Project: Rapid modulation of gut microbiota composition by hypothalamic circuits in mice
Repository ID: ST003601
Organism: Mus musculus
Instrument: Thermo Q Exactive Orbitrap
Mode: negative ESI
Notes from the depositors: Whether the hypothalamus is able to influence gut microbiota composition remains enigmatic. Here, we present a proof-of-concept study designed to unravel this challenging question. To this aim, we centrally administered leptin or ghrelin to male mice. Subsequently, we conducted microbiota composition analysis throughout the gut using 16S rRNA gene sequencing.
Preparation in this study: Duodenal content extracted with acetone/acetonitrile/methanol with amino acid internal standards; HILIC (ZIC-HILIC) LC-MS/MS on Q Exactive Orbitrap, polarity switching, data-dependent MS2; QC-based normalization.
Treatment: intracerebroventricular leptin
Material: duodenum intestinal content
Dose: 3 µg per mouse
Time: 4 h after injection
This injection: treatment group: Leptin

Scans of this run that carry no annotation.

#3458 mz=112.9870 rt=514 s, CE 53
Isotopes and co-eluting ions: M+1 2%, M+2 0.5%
#mass/charge|Intensity
68.9958|100
112.9868|4
91.9909|3

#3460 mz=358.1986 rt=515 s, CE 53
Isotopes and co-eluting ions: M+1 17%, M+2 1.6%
#mass/charge|Intensity
358.1987|100
116.0729|66
91.9909|32
180.1051|22
185.1670|22
66.0348|14
268.2794|14
53.0779|11

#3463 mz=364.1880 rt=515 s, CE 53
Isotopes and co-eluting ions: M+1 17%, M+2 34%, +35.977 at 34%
#mass/charge|Intensity
364.1899|100
91.9928|42
73.0409|27
186.1259|26
129.1049|23
147.0461|23
164.0728|22
276.2555|13

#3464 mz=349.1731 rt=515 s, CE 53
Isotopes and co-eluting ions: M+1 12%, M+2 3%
#mass/charge|Intensity
61.9884|100
91.9910|4
100.1144|2
139.0002|2
61.0058|2

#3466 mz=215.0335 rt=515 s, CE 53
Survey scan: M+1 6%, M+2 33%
#mass/charge|Intensity
91.9907|100
55.0626|50
62.9176|46

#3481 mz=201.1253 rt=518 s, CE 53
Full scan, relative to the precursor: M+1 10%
#mass/charge|Intensity
201.1261|100
157.1360|44
91.9912|39
130.0892|29
61.9938|16

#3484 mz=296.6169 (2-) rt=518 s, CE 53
#mass/charge|Intensity
79.9577|100
96.9611|96
296.6169|20
496.2759|13
95.9532|11
80.9656|10
106.9823|8
270.6929|6
387.2094|5
98.9572|5
68.4048|5
83.9278|5
316.3153|5
165.7769|5
78.3957|5
305.1562|5
130.6596|5

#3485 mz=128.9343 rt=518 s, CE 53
#mass/charge|Intensity
84.9435|100
91.9882|48
91.9942|28
75.3514|21
82.5083|21
86.6990|19
64.4207|18
55.2556|18
89.4284|17
55.6490|17
85.1253|16

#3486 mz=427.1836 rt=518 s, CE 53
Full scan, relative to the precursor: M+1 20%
#mass/charge|Intensity
61.9883|100
91.9918|15
166.9203|7
293.2489|7
96.0354|6

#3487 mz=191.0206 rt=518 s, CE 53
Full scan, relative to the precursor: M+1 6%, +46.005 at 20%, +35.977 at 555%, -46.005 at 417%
#mass/charge|Intensity
102.9497|100
71.0140|88
91.9892|87
163.9546|84
158.0877|69
133.0422|67
78.0294|64

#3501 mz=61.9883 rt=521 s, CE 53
#mass/charge|Intensity
61.9883|100

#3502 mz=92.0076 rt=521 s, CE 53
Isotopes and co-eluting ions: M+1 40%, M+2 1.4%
#mass/charge|Intensity
72.0351|100
55.9309|96
79.1131|93

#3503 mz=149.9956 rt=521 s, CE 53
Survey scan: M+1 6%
#mass/charge|Intensity
149.9956|100
106.0058|77
91.9886|76
91.9937|49
78.0856|30
75.1043|28

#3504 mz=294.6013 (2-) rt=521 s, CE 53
#mass/charge|Intensity
96.9611|100
79.9577|64
492.2429|25
80.9658|6
106.9822|5
124.0087|5
91.9916|4
544.9599|3
76.9928|2
81.0436|2
201.4396|2
442.5713|2
207.3682|2
91.4587|2
101.4507|2
261.3862|2
90.7830|2
223.1932|2
229.6894|2
271.8187|2
103.7053|2
94.7636|2

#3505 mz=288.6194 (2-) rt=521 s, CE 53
#mass/charge|Intensity
80.9656|100
79.9578|66
496.2733|59
96.9614|8
124.0086|7
106.9821|6
91.9906|6
365.6495|5
311.7613|5
69.1703|5
154.7629|5
166.0065|5
114.4230|5
70.4096|5
228.5812|5
64.7777|4
218.6832|4
109.7163|4
59.1877|4
74.0251|4
78.6740|4
70.0143|4

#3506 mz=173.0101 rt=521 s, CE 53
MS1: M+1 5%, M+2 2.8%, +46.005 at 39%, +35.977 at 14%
#mass/charge|Intensity
154.9489|100
71.0141|79
91.9891|74
112.9901|72
91.9942|63
163.8180|59
118.9839|58

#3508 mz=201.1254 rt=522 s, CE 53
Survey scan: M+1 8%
#mass/charge|Intensity
132.9594|100
74.3279|91
73.4010|79
81.4691|76
66.5143|72
72.7200|71
63.9815|67
59.4226|67
52.3141|61

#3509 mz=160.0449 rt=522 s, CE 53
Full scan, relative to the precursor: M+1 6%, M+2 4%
#mass/charge|Intensity
91.9896|100
59.5893|73
98.0406|65
100.0745|65
101.2456|64
70.5964|62
51.1550|61
61.7202|58
69.6743|57
51.8569|56
60.6224|55

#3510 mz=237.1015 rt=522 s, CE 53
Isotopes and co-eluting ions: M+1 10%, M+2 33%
#mass/charge|Intensity
201.1269|100
88.0416|37
91.9894|34
211.1754|25
72.8906|23
55.9176|22

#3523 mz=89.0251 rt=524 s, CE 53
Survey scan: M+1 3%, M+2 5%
#mass/charge|Intensity
89.0251|100
71.0140|4
87.0093|3
58.0840|2
59.0051|2

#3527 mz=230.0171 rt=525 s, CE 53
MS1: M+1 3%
#mass/charge|Intensity
167.0223|100
68.9959|90
61.9883|55
124.0169|40
69.9993|29
69.0096|20
113.9904|18
112.9871|14
91.9929|10
104.0179|8
104.0790|7
107.9637|7
102.9093|6

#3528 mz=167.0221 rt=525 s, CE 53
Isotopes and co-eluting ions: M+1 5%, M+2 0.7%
#mass/charge|Intensity
125.0202|100
91.9928|77
69.0096|36
124.0173|33
159.8061|26

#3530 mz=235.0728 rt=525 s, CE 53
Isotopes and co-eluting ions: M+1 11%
#mass/charge|Intensity
91.9911|100
130.0675|87
144.0468|74
182.8404|29
180.1574|25
72.9697|20

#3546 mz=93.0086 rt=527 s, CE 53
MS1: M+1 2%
#mass/charge|Intensity
93.0101|100
68.5466|49
71.5543|47
54.3709|46
65.1296|42
59.5427|41

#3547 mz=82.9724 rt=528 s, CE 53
#mass/charge|Intensity
68.1351|100
64.0827|75
66.4625|73

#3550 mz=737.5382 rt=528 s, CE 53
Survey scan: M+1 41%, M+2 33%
#mass/charge|Intensity
78.9594|100
737.5412|3
168.0444|3
687.5478|3

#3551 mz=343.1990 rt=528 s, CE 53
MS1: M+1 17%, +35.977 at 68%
#mass/charge|Intensity
343.1997|100
185.1682|64
116.0736|49
130.0891|40
113.0378|38
98.0259|34
66.0352|33
284.2660|32
217.8136|32
119.8433|31
288.9887|29
98.1197|26
71.0255|25

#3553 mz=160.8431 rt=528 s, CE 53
#mass/charge|Intensity
160.8436|100
91.9909|28
77.9927|9
79.9480|9
76.9289|7

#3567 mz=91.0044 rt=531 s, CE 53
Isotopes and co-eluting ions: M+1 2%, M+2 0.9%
#mass/charge|Intensity
71.6741|100
85.8489|92
85.0055|85

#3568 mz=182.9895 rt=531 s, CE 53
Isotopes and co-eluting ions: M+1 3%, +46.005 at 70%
#mass/charge|Intensity
68.9959|100
112.9872|26

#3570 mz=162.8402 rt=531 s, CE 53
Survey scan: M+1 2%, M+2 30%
#mass/charge|Intensity
162.8404|100
91.0474|1
121.8561|1
51.0718|1

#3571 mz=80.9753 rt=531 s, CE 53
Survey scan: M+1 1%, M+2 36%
#mass/charge|Intensity
79.0823|100
75.1889|95
71.0933|93
57.5761|84
57.3621|82

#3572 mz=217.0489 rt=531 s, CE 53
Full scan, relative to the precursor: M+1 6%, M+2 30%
#mass/charge|Intensity
181.0731|100
217.0480|82
59.0138|79
71.0140|69
91.9918|56
211.9899|34
101.0263|29

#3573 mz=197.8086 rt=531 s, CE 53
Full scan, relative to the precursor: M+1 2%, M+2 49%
#mass/charge|Intensity
162.8406|100
197.8090|39
160.8433|24
91.9921|8
170.0824|4
62.9703|3

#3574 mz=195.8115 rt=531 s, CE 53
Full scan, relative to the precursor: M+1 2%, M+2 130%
#mass/charge|Intensity
160.8434|100
195.8124|23
91.9892|8
189.8943|4

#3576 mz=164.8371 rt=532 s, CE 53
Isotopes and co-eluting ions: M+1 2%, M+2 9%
#mass/charge|Intensity
164.8374|100
74.1322|4
98.1835|4
80.9319|3
95.7753|3
55.3055|3
84.8442|3
92.0777|3
68.7739|3

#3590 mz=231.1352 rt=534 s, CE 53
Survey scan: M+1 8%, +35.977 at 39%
#mass/charge|Intensity
130.0887|100
68.9959|72
143.1204|46
91.9910|45
231.1349|41
187.1099|34
73.0410|27
100.9214|18

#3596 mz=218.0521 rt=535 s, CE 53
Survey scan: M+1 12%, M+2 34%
#mass/charge|Intensity
91.9910|100
55.7054|79
96.6253|74
90.3801|74
186.0965|71
82.3015|66
54.2723|62

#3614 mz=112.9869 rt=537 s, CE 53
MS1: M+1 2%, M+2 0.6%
#mass/charge|Intensity
68.9959|100
91.9924|4
112.9871|3

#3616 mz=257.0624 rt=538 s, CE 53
#mass/charge|Intensity
257.0621|100
91.9895|67
140.3311|45
211.0254|39
153.4219|39
103.6606|36
60.8480|36
83.2796|36
88.5106|35

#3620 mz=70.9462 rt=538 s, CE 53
#mass/charge|Intensity
53.0032|100
50.3008|76

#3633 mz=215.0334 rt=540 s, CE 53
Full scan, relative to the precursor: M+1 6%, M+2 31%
#mass/charge|Intensity
60.0713|100
77.0327|79
98.8932|79
55.9320|73

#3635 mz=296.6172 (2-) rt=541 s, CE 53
#mass/charge|Intensity
96.9611|100
79.9577|68
296.6175|17
496.2742|12
497.2774|7
80.9656|7
106.9821|6
124.0088|4
95.9532|3

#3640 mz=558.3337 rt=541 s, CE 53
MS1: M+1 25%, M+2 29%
#mass/charge|Intensity
78.9594|100
284.2677|43
96.9611|37
79.9577|30
509.3443|21
283.2646|21
98.9573|5
496.2759|4
91.9939|3
91.9880|3
106.9823|3
80.9658|3
168.0452|3
152.9979|3
224.0716|2
497.2763|2
62.9644|2
403.0950|1
81.9539|1
53.0840|1

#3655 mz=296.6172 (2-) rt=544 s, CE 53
#mass/charge|Intensity
96.9612|100
79.9578|67
296.6174|27
496.2741|20
80.9657|7
106.9822|6
124.0088|3
95.9532|2

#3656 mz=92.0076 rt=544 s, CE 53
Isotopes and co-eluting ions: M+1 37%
#mass/charge|Intensity
86.4952|100
80.4589|87
54.1897|81
50.2011|79

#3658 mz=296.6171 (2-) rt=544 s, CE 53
#mass/charge|Intensity
96.9612|100
79.9578|69
98.9569|16
497.2774|13
81.9537|11
498.2755|7
80.9657|7
106.9822|6
496.2739|4
124.0088|3
98.9652|3
97.9604|2
95.9533|2
80.9578|2
81.9612|1

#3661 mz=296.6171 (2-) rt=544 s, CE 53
#mass/charge|Intensity
96.9611|100
79.9577|67
98.9568|17
497.2772|13
81.9536|11
80.9656|7
498.2750|7
106.9821|5
496.2744|5
124.0087|4
98.9651|3
95.9532|2
97.9602|2
80.9577|2
81.9620|1

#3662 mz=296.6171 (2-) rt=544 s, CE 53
#mass/charge|Intensity
96.9611|100
79.9577|69
98.9568|15
497.2772|13
81.9536|11
80.9656|7
498.2752|7
106.9821|5
496.2745|4
124.0088|3
98.9651|3
97.9603|2
95.9532|2
80.9577|2
82.9615|1

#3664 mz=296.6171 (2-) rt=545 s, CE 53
#mass/charge|Intensity
96.9611|100
79.9578|69
98.9569|49
81.9536|34
498.2757|13
298.1179|10
98.9652|8
496.2739|8
80.9656|7
499.2772|6
106.9821|5
81.9612|4
497.2783|4
82.9615|4
124.0087|3
97.9604|3
95.9531|2
108.9779|2
80.9576|2
126.0048|2
97.9495|2

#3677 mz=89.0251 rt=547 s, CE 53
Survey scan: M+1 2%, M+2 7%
#mass/charge|Intensity
89.0251|100
85.3562|3
75.8106|3
69.0887|3
51.8988|3

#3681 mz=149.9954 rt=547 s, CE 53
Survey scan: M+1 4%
#mass/charge|Intensity
149.9959|100
91.9900|74
130.9039|47
72.9939|38

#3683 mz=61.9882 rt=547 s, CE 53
#mass/charge|Intensity
61.9883|100

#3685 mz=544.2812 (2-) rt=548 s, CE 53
#mass/charge|Intensity
96.9611|100
79.9577|69
296.6173|31
496.2754|27
78.9594|21
544.2835|19
80.9655|7
106.9821|6
124.0086|4
95.9533|3
269.2488|3
550.6721|2
91.9894|2
497.2765|2
897.7291|2
780.3544|2
425.4546|2
148.4321|2
266.3006|2
234.3395|2
271.8827|1
155.2714|1

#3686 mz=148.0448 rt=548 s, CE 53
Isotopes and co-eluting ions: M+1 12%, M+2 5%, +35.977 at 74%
#mass/charge|Intensity
131.2583|100
114.7190|98
118.7383|96
69.6695|94
70.5069|93
114.7868|92
62.6519|90
74.4379|90

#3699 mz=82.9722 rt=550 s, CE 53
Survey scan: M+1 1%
#mass/charge|Intensity
51.0166|100
67.5642|87
67.3843|86
70.6928|85
53.3245|83

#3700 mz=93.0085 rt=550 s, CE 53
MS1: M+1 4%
#mass/charge|Intensity
65.0145|100
66.2160|39
58.1190|36
73.8490|33
63.3609|32
56.4225|31

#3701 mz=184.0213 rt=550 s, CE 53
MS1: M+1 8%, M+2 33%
#mass/charge|Intensity
68.9958|100
69.9993|56
113.9902|25
144.8361|20

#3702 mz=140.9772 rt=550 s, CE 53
#mass/charge|Intensity
70.9463|100
91.9913|28
101.8616|18

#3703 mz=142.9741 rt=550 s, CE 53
#mass/charge|Intensity
72.9434|100
70.9462|26
89.9097|24
